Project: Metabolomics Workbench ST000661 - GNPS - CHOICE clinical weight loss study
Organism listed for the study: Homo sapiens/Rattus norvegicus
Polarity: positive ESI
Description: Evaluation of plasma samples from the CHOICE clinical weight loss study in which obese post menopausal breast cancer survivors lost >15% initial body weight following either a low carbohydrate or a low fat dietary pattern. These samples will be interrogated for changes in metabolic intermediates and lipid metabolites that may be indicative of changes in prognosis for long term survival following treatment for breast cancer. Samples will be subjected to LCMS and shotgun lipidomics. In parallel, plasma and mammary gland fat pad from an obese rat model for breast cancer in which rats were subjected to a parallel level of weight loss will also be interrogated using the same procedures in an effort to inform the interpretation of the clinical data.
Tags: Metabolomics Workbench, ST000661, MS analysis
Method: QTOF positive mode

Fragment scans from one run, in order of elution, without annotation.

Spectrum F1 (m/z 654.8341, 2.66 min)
mz	337.0231	393.0851	469.1179	525.1805	526.1827	581.2423	582.2466	637.3061	638.3074
Abundance	4	4	3	15	2	45	9	100	30

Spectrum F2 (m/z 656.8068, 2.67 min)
mz	337.0161	338.0226	339.0294	393.0884	394.0868	469.1051	525.1796	526.1806	527.1832	581.2427	582.2454	583.2515	583.2866	585.4314	637.3050	638.3032	638.5712	639.3138	640.3149	648.2918	654.3266	656.8144
Abundance	3	2	3	5	1	3	10	4	7	40	12	22	2	1	100	3	1	76	4	6	14	19

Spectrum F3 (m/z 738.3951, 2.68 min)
mz	59.0642	60.0559	100.1118	102.0919	102.1315	337.0227	393.0802	525.1655	525.1849	581.2451	637.3070	637.3538	646.9655	659.2881	735.2518	735.2753	735.2996	738.3939
Abundance	1	1	2	9	1	1	2	1	5	20	42	1	2	6	1	3	2	100

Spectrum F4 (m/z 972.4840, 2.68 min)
mz	525.1830	581.2429	637.3052	654.3287	972.4852
Abundance	2	12	100	28	23

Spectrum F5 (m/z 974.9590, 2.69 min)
mz	337.0403	525.1791	581.2463	637.3045	638.3069	639.3141	640.3180	654.3301	654.3657	659.2888	966.4347	966.4882	974.9626
Abundance	1	2	16	100	2	5	2	15	4	67	7	2	82

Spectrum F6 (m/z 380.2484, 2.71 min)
mz	71.0902	98.9768	98.9861	127.0985	149.0230	150.0260	195.0348	195.1210	214.9519	227.1299	256.9840	264.2706	297.1496	318.2101	320.2289	321.1693	321.2370	338.2381	338.2646	338.9653	345.1689	380.2471
Abundance	4	7	3	6	14	11	6	3	6	3	5	5	4	14	55	4	6	3	3	8	7	100

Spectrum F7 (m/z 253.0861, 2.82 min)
mz	59.0641	88.9385	114.9515	116.9684	134.9778	152.9905	195.0357	253.0884
Abundance	39	2	3	78	7	3	100	9

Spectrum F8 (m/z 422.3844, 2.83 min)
mz	57.0746	71.0874	85.1060	89.0628	133.0880	133.1054	149.0229	151.0956	151.1166	195.0326	257.2422	258.0109	314.9997	318.2811	319.2843	321.2111	339.2198	405.3611	405.3855
Abundance	3	3	4	13	8	2	2	22	3	4	3	2	1	3	100	12	1	19	2

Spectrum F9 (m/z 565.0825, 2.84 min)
mz	116.9684	195.0355	268.9487	295.0001	310.9970	329.0071	353.0447	371.0553	565.0817
Abundance	3	26	3	1	5	14	2	100	7

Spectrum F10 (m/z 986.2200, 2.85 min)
mz	598.1650	616.1793	789.6985	792.1956	926.1831	986.2287
Abundance	8	11	1	100	1	21

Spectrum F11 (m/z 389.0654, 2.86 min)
mz	116.9685	134.9789	152.9894	195.0362	329.0078	371.0545	389.0667
Abundance	33	5	3	100	2	17	5

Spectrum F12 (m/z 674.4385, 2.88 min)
mz	104.1054	184.0735	195.0343	497.1440	498.1604	555.1733	557.1660	570.2058	614.1866	614.2313	614.3024	614.4085	616.1775	622.3843	632.1564	635.9962	674.4434
Abundance	1	13	2	2	4	3	7	1	31	4	3	2	100	2	2	3	67

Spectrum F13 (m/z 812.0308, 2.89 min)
mz	355.8777	441.9857	515.9108	531.8969	559.1633	575.9609	616.1704	617.1766	617.9564	618.0040	618.1842	802.1662	812.0422
Abundance	2	12	2	4	2	2	1	17	2	100	42	1	31

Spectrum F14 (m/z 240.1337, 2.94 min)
mz	85.0410	98.9755	127.0870	127.1040	134.9768	156.0428	171.0879	195.0363	198.0849	198.1166	210.1156	240.1361
Abundance	66	4	95	31	10	11	11	44	32	4	8	100

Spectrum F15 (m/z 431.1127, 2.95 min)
mz	116.9687	134.9763	152.9898	195.0361	237.0817	237.1113	237.1512	243.0725	431.1074
Abundance	24	3	3	74	100	3	4	2	8

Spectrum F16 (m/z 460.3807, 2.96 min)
mz	177.0535	194.0800	195.0343	208.1013	313.2665	359.2465	425.3991
Abundance	38	100	40	62	25	27	59

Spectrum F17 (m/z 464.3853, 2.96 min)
mz	59.0646	59.0740	195.0342	223.0654	223.0801	300.0430	381.2364	446.3918	464.3833
Abundance	26	8	15	5	5	4	8	7	100

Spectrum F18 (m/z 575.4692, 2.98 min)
mz	81.0766	183.1165	195.0363	279.1829	293.2283	295.2173	387.3636	389.3324	403.3510	411.3253	429.3768	433.1517	441.3692	459.3582	461.3688	465.2467	515.2238	516.3206	521.4409	539.4417	557.4569	575.4612
Abundance	2	3	7	4	4	2	9	4	5	2	2	23	3	10	17	3	12	4	8	22	64	100

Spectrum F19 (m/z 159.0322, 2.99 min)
mz	57.0457	81.0709	97.0687	98.9767	115.0579	117.1043	141.0914
Abundance	4	11	3	100	9	6	13

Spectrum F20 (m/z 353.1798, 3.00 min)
mz	84.0816	116.9658	127.0868	146.8736	148.8878	190.8997	195.0335	232.9822	250.9968	252.1395	270.1069	270.1445	293.0031	311.0159	353.1832
Abundance	3	4	11	7	35	6	17	100	3	4	2	17	97	13	20

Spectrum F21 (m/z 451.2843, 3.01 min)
mz	59.0626	59.0683	59.0785	116.9710	148.8952	195.0338	288.9433	390.9735	390.9977	391.2067	404.3448	434.1621
Abundance	17	3	3	16	22	25	11	100	8	4	4	13

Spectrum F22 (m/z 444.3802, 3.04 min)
mz	59.0654	69.0716	116.9717	184.0733	250.0865	309.2216	310.2118	384.2436	444.3863
Abundance	50	4	6	12	4	37	100	15	44

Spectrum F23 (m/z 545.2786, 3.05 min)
mz	131.0246	144.9428	165.0292	183.0421	183.0597	184.0772	195.0357	201.0434	229.0026	361.1004	379.1099	435.1707	484.8683	527.3256	545.2791
Abundance	2	1	6	23	3	3	1	3	43	4	12	100	1	2	47

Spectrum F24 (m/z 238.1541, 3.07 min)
mz	84.0866	88.9384	95.0232	109.0417	112.0507	116.9676	117.9723	134.9781	135.9825	137.0719	151.0841	153.9900	154.0968	155.0803	179.0836	195.0350	196.0401	196.1054	196.1459	220.0973	221.1502	238.1552
Abundance	23	6	7	9	8	100	41	16	8	3	8	3	3	6	13	62	92	3	8	7	15	60

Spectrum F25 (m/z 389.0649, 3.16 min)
mz	116.9686	134.9787	152.9894	195.0356	329.0036	371.0556	389.0627
Abundance	33	5	3	100	2	17	5

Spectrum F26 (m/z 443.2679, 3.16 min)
mz	116.9692	308.2398	309.2097	323.2267	324.2252	327.2229	353.2361	365.2376	383.2485	443.2677
Abundance	2	3	100	14	3	9	2	3	10	81

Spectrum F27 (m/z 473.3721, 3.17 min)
mz	116.9657	189.1004	195.0338	195.0481	237.0817	279.0906	309.2090	430.3253	430.3404	455.4133	456.3248	456.3414	456.3504	473.3730
Abundance	1	4	8	1	3	4	12	6	3	11	1	3	5	100

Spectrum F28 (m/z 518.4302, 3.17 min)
mz	148.9022	164.0691	164.0842	176.0736	195.0304	232.9844	233.9838	324.1896	324.2303	414.3591	442.3643	442.4041	458.2372	458.3279	459.2503	460.3789	474.3503	474.4256	477.1810	501.4019
Abundance	2	4	2	3	2	10	4	4	3	3	16	2	3	1	11	100	2	2	2	1

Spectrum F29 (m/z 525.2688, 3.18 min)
mz	86.1053	104.1100	105.1092	124.9990	184.0728	184.0861	185.0802	324.9075	391.2023	391.2219	405.2262	405.2336	427.0073	465.2550	484.2061	507.3649	507.3850
Abundance	3	16	5	2	58	14	29	6	7	4	9	11	16	100	7	32	5

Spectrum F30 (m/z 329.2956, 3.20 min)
mz	55.0566	56.0581	57.0736	59.0619	59.0712	72.0934	124.1198	232.9762	273.2746	329.2944
Abundance	1	1	8	1	2	2	2	2	7	100

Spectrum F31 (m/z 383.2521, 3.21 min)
mz	309.2098	323.2249	324.2276	325.1856	341.2325	383.2553
Abundance	1	100	7	2	14	30

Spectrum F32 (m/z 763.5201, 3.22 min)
mz	184.0732	309.2082	310.1519	327.2199	383.2490	399.2870	401.2385	401.2595	419.2253	427.0103	475.2987	569.2977	635.4893	635.5203	653.4984	653.5406	690.5018	705.4694	705.4875	727.5422	761.0942	763.5155
Abundance	1	15	1	2	10	1	1	6	5	3	3	5	9	1	14	3	1	1	4	29	1	100

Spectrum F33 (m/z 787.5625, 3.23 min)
mz	184.0700	309.2103	327.2277	383.2466	401.2560	401.2823	441.8547	443.1784	443.2680	461.0282	461.2796	503.2003	579.2272	635.4930	653.5026	667.5145	705.4720	727.5402	727.5970	749.5453	787.5591
Abundance	1	21	3	12	11	2	2	1	95	2	2	2	1	10	10	4	3	36	1	2	100

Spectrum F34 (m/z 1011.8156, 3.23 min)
mz	309.2130	383.2523	635.4857	653.5045	665.4139	667.5176	685.5253	727.5469	1011.8101
Abundance	5	1	3	2	2	93	1	11	100

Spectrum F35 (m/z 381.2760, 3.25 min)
mz	127.0825	149.0204	195.0382	197.0815	303.9710	323.2320	323.2544
Abundance	5	4	7	10	19	100	13

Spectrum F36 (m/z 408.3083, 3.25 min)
mz	81.0212	94.0282	136.0740	150.0872	152.0705	178.1217	192.1372	195.0413	206.1496	220.1663	221.1753	236.1645	250.1788	250.1991	266.1723	294.1646	306.2963	307.2466	325.2547	362.3061	367.3083	408.3088
Abundance	13	10	7	6	4	15	7	7	7	16	71	4	100	11	16	12	7	25	9	34	7	29

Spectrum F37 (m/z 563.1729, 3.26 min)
mz	117.0076	195.0372	369.0406	371.0581	481.2132	503.1804	522.2177	533.1429	533.1648	563.1669
Abundance	10	3	11	9	10	11	4	8	12	100

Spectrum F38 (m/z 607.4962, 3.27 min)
mz	217.0307	323.2260	341.2359	413.2710	469.3910	487.1518	487.2172	505.3941	505.4184	547.2927	549.4018	563.2526	607.4939
Abundance	3	93	12	24	5	10	10	22	10	15	72	21	100

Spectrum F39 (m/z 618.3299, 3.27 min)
mz	232.9859	424.1790	506.1877	517.2531	517.2708	558.1470	559.1550	559.1790	562.2468	616.3773	618.3308
Abundance	4	3	5	16	8	1	2	4	3	5	100

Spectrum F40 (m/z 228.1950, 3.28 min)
mz	55.0569	67.0571	69.0715	81.0734	83.0867	95.0864	97.1029	109.1048	111.0792	119.0804	119.0996	121.1008	123.0795	123.1217	133.1031	147.1218	151.1472	175.1479	193.1575	211.0984	211.1666	228.1987
Abundance	13	29	12	20	13	55	8	19	6	9	7	9	14	7	8	15	32	55	58	6	64	100

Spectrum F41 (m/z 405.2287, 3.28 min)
mz	116.9700	195.0363	211.0285	322.1726	322.2043	323.2266	341.2369	341.2583	364.2535	405.2293
Abundance	5	17	4	2	1	100	4	1	4	26

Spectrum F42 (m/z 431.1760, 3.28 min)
mz	57.0712	116.9687	129.0115	134.9800	147.0174	152.9887	161.0343	161.0495	179.0474	195.0357	237.0822	237.1126	237.9177	243.0287	279.1131	348.9625	431.1737
Abundance	2	19	1	4	1	3	10	2	3	66	100	3	1	2	4	1	38

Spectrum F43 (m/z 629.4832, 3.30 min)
mz	104.1047	195.0314	355.0709	569.1136	588.3542	629.4794
Abundance	3	1	6	4	8	100

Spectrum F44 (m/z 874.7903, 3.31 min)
mz	104.1069	184.0736	354.1996	397.3593	506.3531	575.5111	577.5201	601.5262	603.5228	603.5575	689.6326	820.5632	838.5472	838.5757	856.5762	856.6238	857.7505	874.7874
Abundance	2	13	1	3	4	31	29	22	5	4	10	9	2	2	19	11	8	100

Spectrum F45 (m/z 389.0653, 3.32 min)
mz	116.9683	134.9783	152.9890	195.0362	329.0070	371.0542	389.0651
Abundance	34	5	3	100	2	17	5

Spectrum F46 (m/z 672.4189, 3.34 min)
mz	116.9687	140.0706	176.0707	195.0359	414.3683	432.3845	441.9902	442.3669	460.3794	478.3889	672.4174
Abundance	3	3	1	23	1	1	1	8	23	100	53

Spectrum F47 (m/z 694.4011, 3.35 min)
mz	162.0514	438.3794	482.3663	500.3713	579.5333	633.2183	634.1776	634.1995	634.2854	677.3820	694.4061
Abundance	2	1	3	100	11	1	3	2	2	1	16

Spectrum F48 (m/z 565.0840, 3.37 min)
mz	116.9688	195.0357	237.0797	268.9501	310.9967	329.0060	353.0427	369.8911	371.0543	565.0830
Abundance	3	29	1	3	5	14	3	1	100	8

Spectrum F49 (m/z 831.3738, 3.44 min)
mz	116.9689	184.0722	195.0355	255.7812	441.9888	442.9847	443.0020	443.0146	557.1637	616.1755	618.0037	619.0065	637.0168	637.1717	637.1867	637.3472	711.0537	795.0884	813.0430	813.0781	831.3704
Abundance	3	1	30	2	14	2	2	1	5	29	25	30	2	1	2	40	3	3	22	1	100

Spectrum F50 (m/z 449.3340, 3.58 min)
mz	59.0661	59.0836	116.9687	184.0777	195.0350	196.0361	241.0619	254.9863	255.0028	259.1058	262.8315	279.2333	319.1295	328.9076	330.9189	346.9237	348.2578	372.9796	388.9766	408.2913	431.0230	449.3319
Abundance	100	26	57	10	87	21	12	18	86	12	24	50	13	14	14	42	62	16	22	63	47	28

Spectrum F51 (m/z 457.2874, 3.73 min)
mz	116.9680	195.0565	232.9816	263.0816	289.0966	293.0045	314.9861	323.2242	323.2418	337.2404	345.1620	352.9377	355.2460	368.9887	396.9476	396.9875	397.0413	397.2911	401.2237	401.2635	404.2124	457.2878
Abundance	3	2	3	3	18	3	5	7	3	10	28	2	2	2	2	13	2	2	100	2	2	88

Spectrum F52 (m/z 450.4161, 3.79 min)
mz	59.0606	89.0623	116.9741	151.0963	155.0682	195.0359	196.0404	256.1645	329.3094	341.0479	347.3159	415.3550	432.3881	433.3761	433.3971	450.4124
Abundance	6	7	5	20	6	15	5	8	14	7	100	8	3	17	25	24

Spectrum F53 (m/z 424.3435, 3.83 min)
mz	57.0706	149.0208	149.0363	294.2075	323.2281	350.2719	406.3252	406.3416	424.3462
Abundance	6	6	15	9	20	5	32	12	100

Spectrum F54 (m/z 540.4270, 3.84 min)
mz	104.1074	125.0611	340.3284
Abundance	91	100	55

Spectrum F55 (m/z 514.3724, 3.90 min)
mz	133.1019	195.0303	331.2992	349.3128	367.3272	377.3040	391.3218	409.3293	497.3539	514.3652
Abundance	5	4	13	5	11	8	9	28	42	100

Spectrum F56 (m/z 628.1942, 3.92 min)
mz	73.0511	147.0661	149.0447	207.0323	221.0824	223.0636	241.0730	266.9979	281.0506	297.0820	299.0598	341.0185	341.0416	353.9610	355.0709	371.1011	389.1094	429.0888	445.1187	593.1583	611.1675	628.1950
Abundance	3	1	2	6	1	23	3	18	19	9	1	17	1	2	79	100	1	15	23	8	5	53

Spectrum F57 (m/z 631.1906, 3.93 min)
mz	223.0649	268.0035	268.9945	281.0532	343.0204	344.0255	355.0692	356.0709	357.0667	358.0696	371.0997	372.1044	373.0991	374.1016	431.0955	432.0879	447.1195	448.1130	569.1764	570.9297	596.1590	631.1895
Abundance	16	14	12	13	8	11	36	29	32	24	9	34	40	55	8	10	9	10	11	8	11	100

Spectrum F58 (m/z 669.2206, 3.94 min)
mz	59.0631	195.0392	339.8845	355.8763	440.9861	441.9877	484.0199	609.0365	616.1704	618.0082	633.1617	635.0020	636.0161	636.0347	669.2210
Abundance	13	6	17	5	15	74	3	13	13	100	3	50	20	23	97

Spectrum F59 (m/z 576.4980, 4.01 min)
mz	81.0732	123.1177	209.1485	279.2300	305.2515	363.3503	389.3437	523.4677	530.4264	531.4326	541.4576	559.4741	576.5038
Abundance	4	4	1	22	9	3	3	6	2	26	6	100	56

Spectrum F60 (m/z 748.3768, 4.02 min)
mz	238.0241	284.0629	294.0998	378.1861	542.1849	542.2062	542.2227	663.2673	748.3708
Abundance	2	2	2	16	12	2	7	3	100

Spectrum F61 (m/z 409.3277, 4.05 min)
mz	57.0744	84.0952	116.9674	134.9792	148.8857	149.0230	150.0262	167.0324	195.0350	215.0031	215.1537	217.0170	262.1463	307.9801	308.2525	326.1842	348.9524	349.1048	367.3114	390.9810	392.2945	409.3323
Abundance	6	7	12	4	3	41	19	8	45	4	8	3	3	3	6	3	11	3	3	5	27	100

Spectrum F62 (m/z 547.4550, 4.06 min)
mz	195.0370	232.9883	235.1321	291.1621	292.2282	324.9116	427.0154	445.0267	464.2667	487.0343	487.2676	487.3393	488.2766	488.2984	512.4359	529.3829	530.4322
Abundance	4	3	2	4	2	4	17	7	3	9	2	2	3	4	8	12	100

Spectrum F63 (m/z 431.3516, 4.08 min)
mz	116.9683	134.9778	151.0758	152.9901	156.1394	167.0713	174.1498	174.1613	175.1515	177.0221	195.0365	196.1231	237.0828	241.2099	297.2758	298.2881	431.3535
Abundance	24	5	1	1	1	2	1	1	2	1	72	1	100	1	4	2	16
